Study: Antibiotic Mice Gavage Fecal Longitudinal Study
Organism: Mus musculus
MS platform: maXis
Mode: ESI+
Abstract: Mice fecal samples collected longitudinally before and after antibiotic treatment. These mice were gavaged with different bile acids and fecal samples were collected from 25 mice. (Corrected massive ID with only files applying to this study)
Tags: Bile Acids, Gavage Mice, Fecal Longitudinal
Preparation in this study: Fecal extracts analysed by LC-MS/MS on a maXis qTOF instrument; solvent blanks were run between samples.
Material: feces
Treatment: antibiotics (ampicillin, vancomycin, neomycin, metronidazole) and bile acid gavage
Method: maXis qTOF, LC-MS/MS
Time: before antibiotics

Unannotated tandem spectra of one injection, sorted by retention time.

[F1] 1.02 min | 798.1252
{"peakList": [[160.076, 100], [161.080, 21], [177.104, 25], [622.038, 15]]}

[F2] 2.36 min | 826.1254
{"peakList": [[132.078, 5], [146.058, 7], [184.105, 4], [188.070, 43], [189.077, 7], [205.096, 15], [339.150, 4], [351.110, 4], [400.088, 4], [558.981, 5], [622.030, 100], [622.967, 5], [623.030, 19], [651.215, 4]]}

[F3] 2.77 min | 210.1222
{"peakList": [[106.064, 3], [107.050, 4], [116.049, 17], [120.078, 2], [134.060, 19], [135.066, 2], [144.045, 28], [148.038, 3], [162.054, 100], [163.059, 20], [164.062, 3]]}

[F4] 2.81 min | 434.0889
{"peakList": [[162.055, 30], [163.062, 3], [190.050, 12], [191.056, 2], [208.061, 24], [209.064, 7], [230.042, 100], [231.048, 2], [246.007, 2], [264.017, 7], [282.028, 15], [283.029, 2], [300.038, 3]]}

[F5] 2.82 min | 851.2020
{"peakList": [[162.055, 3], [208.060, 14], [209.068, 3], [230.042, 100], [231.046, 13], [437.085, 4], [453.062, 4], [454.076, 2]]}

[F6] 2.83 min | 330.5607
{"peakList": [[144.043, 8], [162.055, 100], [163.058, 14], [190.049, 11], [208.062, 6], [220.030, 7], [238.037, 12], [246.005, 12], [254.032, 7], [256.051, 11], [264.017, 12], [268.190, 7], [282.027, 51], [300.042, 6]]}

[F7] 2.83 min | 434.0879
{"peakList": [[162.055, 30], [163.058, 4], [190.050, 11], [208.062, 22], [209.061, 3], [230.043, 100], [246.008, 3], [264.015, 2], [282.030, 13]]}

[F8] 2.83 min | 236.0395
{"peakList": [[110.069, 10], [122.037, 9], [134.058, 20], [144.048, 10], [146.051, 10], [162.054, 100], [163.056, 13], [174.023, 11], [175.121, 10], [175.975, 9], [180.068, 10], [209.980, 13], [219.971, 9], [228.053, 13]]}

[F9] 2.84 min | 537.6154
{"peakList": [[162.053, 41], [163.056, 4], [190.049, 42], [208.060, 100], [209.061, 8], [231.098, 3], [282.025, 11], [294.215, 3], [453.060, 65], [454.063, 22], [455.053, 3], [471.069, 13], [472.085, 3], [473.070, 4]]}

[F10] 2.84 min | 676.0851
{"peakList": [[162.054, 16], [353.058, 13], [378.027, 34], [396.041, 66], [397.040, 25], [398.047, 15], [399.059, 25], [423.027, 27], [424.033, 34], [425.040, 14], [451.026, 20], [469.035, 100], [470.029, 21], [471.036, 21]]}

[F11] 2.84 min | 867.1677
{"peakList": [[162.053, 6], [190.051, 11], [191.049, 3], [208.059, 33], [246.017, 5], [453.058, 100], [454.062, 23], [455.067, 4], [471.071, 26], [472.064, 6], [486.237, 4], [488.320, 3], [494.081, 3], [556.813, 3]]}

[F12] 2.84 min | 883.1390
{"peakList": [[208.060, 20], [378.023, 4], [394.017, 4], [396.036, 9], [397.036, 5], [423.028, 3], [424.034, 16], [425.030, 6], [451.017, 3], [467.040, 8], [468.028, 28], [469.031, 100], [470.036, 21], [471.034, 11]]}

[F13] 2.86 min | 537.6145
{"peakList": [[162.054, 36], [163.056, 6], [190.048, 51], [191.053, 12], [208.058, 100], [209.063, 14], [264.013, 5], [282.025, 17], [440.255, 5], [453.060, 66], [454.065, 19], [455.063, 6], [471.072, 15], [472.076, 5]]}

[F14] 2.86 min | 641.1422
{"peakList": [[162.054, 18], [190.049, 19], [208.060, 100], [209.063, 14], [225.070, 4], [230.011, 4], [230.041, 46], [231.051, 3], [437.092, 4], [453.061, 55], [454.063, 13], [455.065, 3], [471.073, 14], [472.076, 7]]}

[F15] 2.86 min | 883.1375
{"peakList": [[208.061, 13], [378.042, 3], [391.997, 3], [393.010, 3], [394.023, 3], [396.042, 12], [424.037, 19], [425.036, 6], [467.032, 4], [468.028, 33], [469.033, 100], [470.037, 19], [471.040, 6], [472.035, 2]]}

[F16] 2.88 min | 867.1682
{"peakList": [[159.084, 5], [208.059, 27], [215.133, 6], [230.040, 8], [282.026, 5], [298.134, 5], [387.231, 5], [453.009, 9], [453.061, 100], [454.067, 24], [455.062, 11], [457.039, 5], [471.074, 27], [494.095, 7]]}

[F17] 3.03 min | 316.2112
{"peakList": [[102.092, 26], [105.041, 7], [110.072, 8], [145.069, 9], [200.127, 8], [226.128, 7], [231.071, 19], [233.138, 14], [259.111, 19], [277.130, 100], [284.115, 10], [296.190, 8], [302.093, 7], [302.127, 31]]}

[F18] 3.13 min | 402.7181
{"peakList": [[86.097, 19], [104.052, 36], [130.085, 21], [146.061, 18], [147.111, 24], [192.066, 38], [214.046, 100], [216.094, 15], [244.093, 29], [246.183, 14], [266.033, 23], [317.215, 16], [340.150, 15], [357.176, 15]]}

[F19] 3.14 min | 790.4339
{"peakList": [[200.140, 2], [214.048, 100], [215.051, 15], [337.152, 2], [405.108, 15], [406.116, 8], [408.226, 2], [541.281, 2], [640.375, 8]]}

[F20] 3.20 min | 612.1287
{"peakList": [[110.075, 8], [120.084, 6], [136.077, 8], [146.059, 13], [174.055, 12], [192.070, 8], [230.009, 8], [248.024, 21], [266.033, 100], [267.037, 13], [284.043, 10], [421.071, 68], [422.080, 12], [439.078, 16]]}

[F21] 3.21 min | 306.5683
{"peakList": [[146.059, 100], [147.066, 18], [184.007, 8], [186.022, 8], [188.069, 8], [192.064, 9], [220.027, 14], [230.009, 9], [236.023, 8], [238.036, 20], [248.025, 15], [254.040, 7], [266.031, 40], [267.034, 12]]}

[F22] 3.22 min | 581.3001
{"peakList": [[157.061, 12], [159.094, 14], [174.086, 31], [192.066, 14], [202.081, 89], [245.134, 10], [273.118, 100], [274.118, 21], [311.173, 12], [376.164, 16], [389.183, 11], [392.196, 13], [420.184, 24], [579.322, 11]]}

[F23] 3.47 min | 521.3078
{"peakList": [[86.098, 22], [157.098, 42], [157.133, 70], [169.133, 69], [185.091, 46], [185.128, 100], [186.131, 18], [197.130, 33], [266.152, 21], [272.160, 28], [284.158, 20], [298.176, 16], [385.731, 15], [473.278, 22]]}

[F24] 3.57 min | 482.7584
{"peakList": [[156.078, 16], [175.115, 10], [187.112, 12], [187.143, 100], [188.144, 9], [199.106, 7], [205.088, 8], [213.124, 10], [215.139, 76], [216.136, 8], [300.124, 7], [401.227, 8], [425.216, 12], [446.238, 8]]}

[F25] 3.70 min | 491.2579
{"peakList": [[120.082, 17], [145.061, 100], [147.114, 22], [173.101, 22], [187.147, 16], [199.143, 47], [200.145, 18], [201.123, 15], [227.143, 32], [262.144, 17], [263.140, 17], [264.140, 19], [363.174, 15], [489.221, 20]]}

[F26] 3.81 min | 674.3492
{"peakList": [[186.086, 20], [187.090, 7], [213.118, 7], [229.155, 100], [230.157, 8], [263.136, 9], [303.170, 7], [304.169, 6], [325.155, 12], [412.200, 6], [439.191, 8], [528.270, 8], [630.322, 6], [671.370, 6]]}

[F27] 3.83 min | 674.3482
{"peakList": [[116.076, 6], [177.055, 14], [180.096, 8], [213.118, 7], [229.153, 100], [263.138, 17], [267.170, 10], [303.170, 15], [323.130, 7], [330.203, 14], [332.128, 8], [443.237, 8], [672.305, 13], [674.350, 13]]}

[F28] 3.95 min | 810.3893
{"peakList": [[212.105, 24], [242.114, 89], [313.147, 100], [341.139, 15], [467.209, 31], [469.201, 18], [568.280, 33], [575.328, 48], [592.308, 28], [610.311, 20], [703.387, 18], [723.410, 25], [804.439, 15], [810.394, 40]]}

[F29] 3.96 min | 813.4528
{"peakList": [[242.111, 96], [243.116, 20], [313.149, 100], [408.226, 18], [426.230, 23], [511.250, 21], [568.264, 22], [575.324, 68], [589.298, 25], [592.308, 54], [593.318, 18], [610.322, 30], [804.434, 26], [810.897, 19]]}

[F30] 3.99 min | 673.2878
{"peakList": [[213.126, 2], [229.116, 3], [303.168, 3], [343.164, 33], [344.171, 100], [345.174, 23], [381.110, 2], [468.253, 6], [469.255, 28], [470.258, 6], [548.204, 21], [549.208, 7], [550.203, 4], [673.291, 58]]}
